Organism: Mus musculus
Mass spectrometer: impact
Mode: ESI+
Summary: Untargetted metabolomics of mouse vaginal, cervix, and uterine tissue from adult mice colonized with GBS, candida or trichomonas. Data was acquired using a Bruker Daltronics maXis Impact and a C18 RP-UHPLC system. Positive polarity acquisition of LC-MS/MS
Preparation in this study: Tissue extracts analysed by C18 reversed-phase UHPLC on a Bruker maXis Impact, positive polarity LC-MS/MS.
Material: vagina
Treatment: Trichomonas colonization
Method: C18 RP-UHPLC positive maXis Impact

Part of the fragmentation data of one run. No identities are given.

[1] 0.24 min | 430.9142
strong (>30%): 90.9774 158.9647 186.9135 226.9537
medium (5-30%): 96.9236 98.9201 164.9299 169.9852 204.9237 244.8713 246.8689 254.9014 260.8465 288.8565

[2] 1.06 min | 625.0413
strong (>30%): 622.0290
medium (5-30%): 540.0060 623.0318
weak (<5%): 475.9940 477.9896 558.0167

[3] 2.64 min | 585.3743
strong (>30%): 102.0918 202.1079 585.3735
medium (5-30%): 123.1168 184.1703 203.1135 284.1911 385.2695 402.2174
weak (<5%): 103.0971 128.1069 302.1942 386.2741 485.3556

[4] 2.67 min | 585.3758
strong (>30%): 102.0923 202.1079 585.3738
medium (5-30%): 123.1163 228.1239 284.1878 302.1976 385.2684 402.2172 485.3549
weak (<5%): 84.0821

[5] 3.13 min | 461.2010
strong (>30%): 459.1860 461.2016
weak (<5%): 213.0790

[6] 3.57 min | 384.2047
strong (>30%): 384.2050
medium (5-30%): 133.0864 202.1117 331.2178 381.2045

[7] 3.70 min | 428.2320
strong (>30%): 428.2313
medium (5-30%): 89.0620 202.1066 207.0523 251.0842 277.0891 403.7169 425.2209 425.7256 426.2300
weak (<5%): 133.0863 205.0976 233.0743

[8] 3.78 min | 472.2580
strong (>30%): 472.2576
medium (5-30%): 133.0856 469.2481 469.7523
weak (<5%): 89.0605 102.0911 177.1142 251.0774 277.0952 403.1978 470.2535

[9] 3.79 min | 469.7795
strong (>30%): 89.0595 133.0877 144.0782 177.1114 202.1066

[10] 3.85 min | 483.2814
strong (>30%): 385.0490
medium (5-30%): 89.0609 92.0490 133.0865 156.0107 156.0767 177.1125 311.0829 367.0388 370.0299 386.0514 387.0444 403.0705 455.9901

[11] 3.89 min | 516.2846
strong (>30%): 516.2844
medium (5-30%): 89.0613 133.0878 144.0778 333.0658 385.0470 513.2725 514.2808
weak (<5%): 513.7731

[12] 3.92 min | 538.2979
strong (>30%): 538.2985
medium (5-30%): 535.2824
weak (<5%): 535.7856 536.2963

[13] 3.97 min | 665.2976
strong (>30%): 665.3004
medium (5-30%): 475.2123 622.0284
weak (<5%): 110.0736 120.0820 129.1023 602.0206 663.2872

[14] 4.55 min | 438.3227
strong (>30%): 298.2024 338.2318 438.3224
medium (5-30%): 195.1398 202.1051 299.2039 338.1873 339.2376

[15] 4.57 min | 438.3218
strong (>30%): 298.2030 338.2323 438.3210
medium (5-30%): 195.1375 202.1120 299.2064 339.2325
weak (<5%): 109.1002 123.1187 324.2206

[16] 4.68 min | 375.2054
strong (>30%): 375.2059
medium (5-30%): 121.0507 373.1920
weak (<5%): 134.0591 135.0657 148.0736

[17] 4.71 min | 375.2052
strong (>30%): 375.2052
medium (5-30%): 331.2122 373.1918
weak (<5%): 121.0506

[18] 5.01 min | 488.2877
strong (>30%): 488.2876
medium (5-30%): 486.2660
weak (<5%): 401.2274 403.2346 446.8652

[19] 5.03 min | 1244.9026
strong (>30%): 120.0821 258.1459 567.2053
medium (5-30%): 213.0883 270.1095 355.1258 385.1371 426.2354 549.1932 554.3314 568.2061 698.2471 812.4145 1039.5400

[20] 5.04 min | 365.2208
strong (>30%): 365.2210
medium (5-30%): 195.1177
weak (<5%): 123.1174 145.1002 196.1209 359.2542 363.2072

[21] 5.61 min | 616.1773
strong (>30%): 616.1779
medium (5-30%): 557.1644 558.1661 614.1817
weak (<5%): 393.9698 498.1493 540.0063 543.1551 555.1699 556.1676 557.0728 558.0144 559.1688

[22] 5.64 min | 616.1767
strong (>30%): 557.1641 616.1773
medium (5-30%): 558.1672 614.1812
weak (<5%): 498.1499 555.1677 556.1725 559.1691

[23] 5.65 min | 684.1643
strong (>30%): 521.1387 594.1693 656.1699 657.1729
medium (5-30%): 522.1422 539.1512 550.1792 579.1433 595.1693 612.1782 638.1586 658.1778
weak (<5%): 523.1459 655.1810

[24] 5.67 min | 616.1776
strong (>30%): 557.1645 616.1783
medium (5-30%): 558.1676 614.1815
weak (<5%): 498.1515 543.1489 555.1681 556.1714 559.1696

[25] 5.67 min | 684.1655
strong (>30%): 521.1388 594.1702 656.1697 657.1738
medium (5-30%): 437.1958 522.1445 539.1508 579.1497 595.1724 612.1790 613.1914 638.1566 654.1822 658.1740

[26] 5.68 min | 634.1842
strong (>30%): 616.1783 617.1838 632.1740
medium (5-30%): 437.1975 518.1381 521.1370 557.1677 573.1525 588.1779 591.1780 604.1730 614.1728 618.1891 634.1860

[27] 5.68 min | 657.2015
strong (>30%): 616.1782 617.1802
medium (5-30%): 557.1650 614.1842 618.1827
weak (<5%): 558.1675 615.1849

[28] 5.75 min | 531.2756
strong (>30%): 119.0865
medium (5-30%): 120.0903 133.0659 135.0817 263.1302
weak (<5%): 91.0548 107.0860 111.0445 118.0870

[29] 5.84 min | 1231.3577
strong (>30%): 615.1709 616.1754 1231.3472
medium (5-30%): 155.0718 571.1805 572.1830 597.1578 613.1721 617.1774 1229.3564
weak (<5%): 498.1552 573.1925 614.1707 618.1898

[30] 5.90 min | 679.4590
strong (>30%): 679.4594
medium (5-30%): 521.1412 594.1707 616.1802 617.1783 656.1715
weak (<5%): 184.0730 539.1650 557.1614 579.1433 612.1816 654.1690 655.1732

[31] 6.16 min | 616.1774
strong (>30%): 557.1644 616.1775
medium (5-30%): 558.1690 614.1797
weak (<5%): 393.9697 455.9826 475.9908 477.9951 498.1527 540.0043 555.1696 558.0190 559.1719 572.1488

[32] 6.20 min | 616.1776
strong (>30%): 616.1777
medium (5-30%): 557.1641 558.1693 614.1801
weak (<5%): 475.9983 477.9982 498.1506 527.2157 540.0068 555.1693 557.0842 558.0196 559.1802 572.1443

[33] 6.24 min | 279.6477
strong (>30%): 104.1084 149.0172 154.9426 184.0762 198.9689
medium (5-30%): 112.9925 125.0009 131.0028 136.9326 172.9555 180.9570 190.9615 210.9709 216.9786

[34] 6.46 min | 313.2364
strong (>30%): 313.2357
medium (5-30%): 104.1091 138.5310 147.5382 157.5417 166.5429 184.0711

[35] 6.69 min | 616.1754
strong (>30%): 557.1631 616.1755
medium (5-30%): 455.9905 477.9877 498.1513 540.0027 558.1656 614.1827 614.3394
weak (<5%): 377.2070 393.9717 475.9907 558.0187 559.1620

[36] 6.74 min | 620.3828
strong (>30%): 477.9899 540.0062 558.0171
medium (5-30%): 289.9449 331.9552 351.9628 353.9548 393.9714 413.9753 415.9752 455.9888 475.9934 541.0106 620.3824

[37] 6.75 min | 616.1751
strong (>30%): 616.1783
medium (5-30%): 393.9707 455.9858 475.9908 477.9882 540.0053 557.1622 558.0199 558.1653 614.1790 614.3360
weak (<5%): 377.1985 555.1684 557.2800

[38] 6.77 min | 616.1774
strong (>30%): 557.1623 616.1736
medium (5-30%): 184.0757 413.9772 433.2889 475.9863 477.9856 540.0045 557.2947 558.0159 558.1724 614.1945
weak (<5%): 457.9817

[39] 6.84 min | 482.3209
strong (>30%): 283.2640 341.3060
medium (5-30%): 284.2667 285.2756 310.3131 342.3104
weak (<5%): 69.0725 85.1039 244.0866 343.3149 402.3547 479.2720

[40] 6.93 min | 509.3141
strong (>30%): 509.3145
medium (5-30%): 339.2889 507.3016

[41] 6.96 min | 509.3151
strong (>30%): 509.3143
medium (5-30%): 339.2888 507.2990
weak (<5%): 463.2614

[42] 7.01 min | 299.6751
strong (>30%): 104.1080 136.9321 184.0740 228.9794
medium (5-30%): 112.9937 125.0023 149.0126 154.9443 172.9528 180.9603 190.9676 198.9705 210.9701 216.9778

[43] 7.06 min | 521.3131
strong (>30%): 184.0744
medium (5-30%): 104.1078 125.0011 341.3071
weak (<5%): 86.0975 185.0777 258.1115 506.3613 521.3131

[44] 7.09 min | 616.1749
strong (>30%): 487.2820 616.1769
medium (5-30%): 104.1070 341.3078 413.9707 475.9967 477.9902 488.2911 540.0034 546.3564 547.3633 557.1601 558.0151 614.1817

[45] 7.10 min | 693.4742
strong (>30%): 184.0753 693.4781
weak (<5%): 288.9232

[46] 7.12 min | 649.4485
strong (>30%): 649.4512
medium (5-30%): 184.0757
weak (<5%): 633.1623 647.1929 647.4072 647.7003

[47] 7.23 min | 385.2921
strong (>30%): 385.2943
weak (<5%): 143.0848 180.9612

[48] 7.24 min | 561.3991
strong (>30%): 561.3999
medium (5-30%): 184.0740 220.9362

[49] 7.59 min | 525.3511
strong (>30%): 525.3524
medium (5-30%): 89.0602 133.0868 184.0739 327.2032 337.2043 341.3045 345.2108 522.6059 523.3326 523.5988
weak (<5%): 140.0680 363.2219 478.3236

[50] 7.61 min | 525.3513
strong (>30%): 525.3525
medium (5-30%): 184.0753 311.2954 337.2053 341.3091 345.2124 478.3321 506.3646 522.5978
weak (<5%): 104.1075 133.0871 331.2175 363.2217 385.2815

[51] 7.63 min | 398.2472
strong (>30%): 398.2467
medium (5-30%): 116.9717 125.0003 131.0834 133.1006 133.9771 175.0177 184.0752 254.1630 311.3006 331.2147 337.2034 339.2192 351.2744

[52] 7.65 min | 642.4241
strong (>30%): 642.4288
medium (5-30%): 283.2639 311.2954 640.3933
weak (<5%): 184.0730 639.4035 640.5961 640.6865

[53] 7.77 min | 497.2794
strong (>30%): 497.2804
medium (5-30%): 184.0728 441.2165 442.2165 494.5653
weak (<5%): 158.9677

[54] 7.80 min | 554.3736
strong (>30%): 554.3726
medium (5-30%): 184.0733 299.1968
weak (<5%): 104.1075 300.2021 340.3194 341.3223 369.3437 389.2541 504.3484 551.3553 552.4042

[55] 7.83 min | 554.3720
strong (>30%): 554.3735
weak (<5%): 184.0735 264.2727 299.1989 300.2028 425.3102

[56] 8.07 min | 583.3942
strong (>30%): 583.3936
weak (<5%): 117.0904 184.0742 331.2072 371.2392 505.3378 519.2594

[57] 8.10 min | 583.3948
strong (>30%): 583.3938
weak (<5%): 389.2550 519.2639 581.3425

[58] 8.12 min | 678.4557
strong (>30%): 678.4565
medium (5-30%): 184.0739
weak (<5%): 495.4036

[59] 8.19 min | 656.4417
strong (>30%): 656.4399
medium (5-30%): 519.2552 616.1767 653.4045 654.4160

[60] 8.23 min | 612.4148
strong (>30%): 612.4152
medium (5-30%): 557.1627

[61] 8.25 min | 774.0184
strong (>30%): 184.0740
medium (5-30%): 185.0784 629.5480 630.5582 774.0172
weak (<5%): 226.9517 385.2702 387.2872 631.5507 770.5916

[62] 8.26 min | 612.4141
strong (>30%): 612.4150
weak (<5%): 283.2662 557.1561

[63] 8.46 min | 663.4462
strong (>30%): 663.4481
medium (5-30%): 622.0242
weak (<5%): 184.0746 252.8808 661.3735

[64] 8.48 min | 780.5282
strong (>30%): 184.0737
medium (5-30%): 146.9821 723.4922 780.5263
weak (<5%): 185.0776 597.4863 599.5021 721.4844 722.4741 724.4968

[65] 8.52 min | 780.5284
strong (>30%): 184.0739
medium (5-30%): 146.9816 780.5248
weak (<5%): 185.0783 721.4785 723.4847

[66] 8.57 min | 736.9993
strong (>30%): 184.0740 736.9965
medium (5-30%): 185.0765
weak (<5%): 125.0006 186.0767 734.5635

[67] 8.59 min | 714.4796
strong (>30%): 184.0742 714.4821
medium (5-30%): 655.4701
weak (<5%): 86.1011 185.0785 576.5084

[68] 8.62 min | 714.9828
strong (>30%): 184.0744 714.9878
weak (<5%): 125.0001 185.0784 509.4972 577.5098 655.4675

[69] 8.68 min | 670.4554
strong (>30%): 670.4537
weak (<5%): 117.0940 283.2637 311.3005 622.0248 667.4307 668.4262

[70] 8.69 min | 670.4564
strong (>30%): 670.4545
weak (<5%): 117.0913 184.0780 226.9493 283.2614 313.2018 389.2520 447.2870 505.3343 622.0233 668.6279

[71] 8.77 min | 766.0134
strong (>30%): 184.0736 766.0170
medium (5-30%): 185.0765
weak (<5%): 86.0969 124.9999 146.9823 577.5175 578.5227 627.5344 629.5455 705.4741

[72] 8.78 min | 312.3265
strong (>30%): 312.3246
medium (5-30%): 88.0759 184.8879

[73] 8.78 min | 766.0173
strong (>30%): 184.0734
medium (5-30%): 185.0777 766.0150
weak (<5%): 86.0960 146.9820 186.0760 226.9538 577.5188 578.5195 627.5288 629.5523 709.5057

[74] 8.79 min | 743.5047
strong (>30%): 184.0735
medium (5-30%): 603.5296 743.5002
weak (<5%): 146.9819 185.0772 604.5381 605.5496 606.5545 681.4812 682.4783 683.5035 740.5587 741.5587

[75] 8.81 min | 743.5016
strong (>30%): 184.0738 743.5016
medium (5-30%): 603.5322 605.5417 681.4843
weak (<5%): 146.9808 185.0727 604.5344 682.4774 683.4982 740.5486

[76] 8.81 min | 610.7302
strong (>30%): 610.7332
medium (5-30%): 184.0731 200.9532 261.1180 283.2610 608.3802

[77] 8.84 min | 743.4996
strong (>30%): 184.0733
medium (5-30%): 603.5320 743.4979
weak (<5%): 86.0962 146.9828 185.0750 605.5475 681.4791 682.4745 683.4914 740.5536

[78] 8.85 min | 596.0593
strong (>30%): 184.0739 596.0527
medium (5-30%): 104.1090 158.9634 184.8889 252.8707 346.7913 594.4424

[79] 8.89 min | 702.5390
strong (>30%): 339.2885 699.4714 699.9746 700.4772
medium (5-30%): 184.0738 279.2699 313.2729 340.2931 364.2581 561.5236 700.9742
weak (<5%): 266.2837 563.5390 699.8955

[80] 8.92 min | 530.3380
strong (>30%): 530.3363
medium (5-30%): 527.3868 528.3236 528.3914
weak (<5%): 184.8896 329.2416

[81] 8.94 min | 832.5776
strong (>30%): 146.9821 184.0732 649.5141 650.5159 773.5040 774.5109 832.5776
medium (5-30%): 86.0971 164.9924 341.3046 627.5311 628.5371 651.5226 775.5133

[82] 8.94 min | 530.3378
strong (>30%): 527.3883 530.3341
medium (5-30%): 528.3242 528.3919

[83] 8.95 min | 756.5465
strong (>30%): 146.9821 184.0731
medium (5-30%): 551.4991 573.4819 574.4847 697.4739 698.4737 756.5492
weak (<5%): 86.0963 164.9930 185.0742 552.5037 613.5484 694.5076

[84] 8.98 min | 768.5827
strong (>30%): 184.0728
medium (5-30%): 146.9814 561.5164 707.4955 708.4972 709.5079 766.5692 768.5848
weak (<5%): 86.0966 125.0003 185.0769 629.5483 710.5189 765.5544

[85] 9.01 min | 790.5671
strong (>30%): 184.0732
medium (5-30%): 146.9818 185.0761 603.5281 604.5316 605.5487 731.4935 732.4989 790.5643
weak (<5%): 86.0973 125.0007 607.5044 733.5015 787.5939

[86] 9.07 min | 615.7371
strong (>30%): 615.4004 615.7366 616.0693
medium (5-30%): 615.5747 616.1722
weak (<5%): 615.3168

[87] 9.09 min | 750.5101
strong (>30%): 184.0722 750.5042
medium (5-30%): 120.9658 146.9813 164.0074 185.0764 361.2736 570.5280 694.5090 697.4696 707.4960 747.5028 748.4924
weak (<5%): 747.5828

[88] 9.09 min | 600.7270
strong (>30%): 600.7234
medium (5-30%): 226.9502

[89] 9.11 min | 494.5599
strong (>30%): 494.5630
medium (5-30%): 158.9644 184.8884
weak (<5%): 242.8458

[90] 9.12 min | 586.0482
strong (>30%): 586.0507
medium (5-30%): 90.9788 226.9505 451.2433 558.0123

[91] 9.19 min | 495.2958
strong (>30%): 495.2953
weak (<5%): 90.9763 158.9629 184.0725 184.8855 226.9486 242.2818
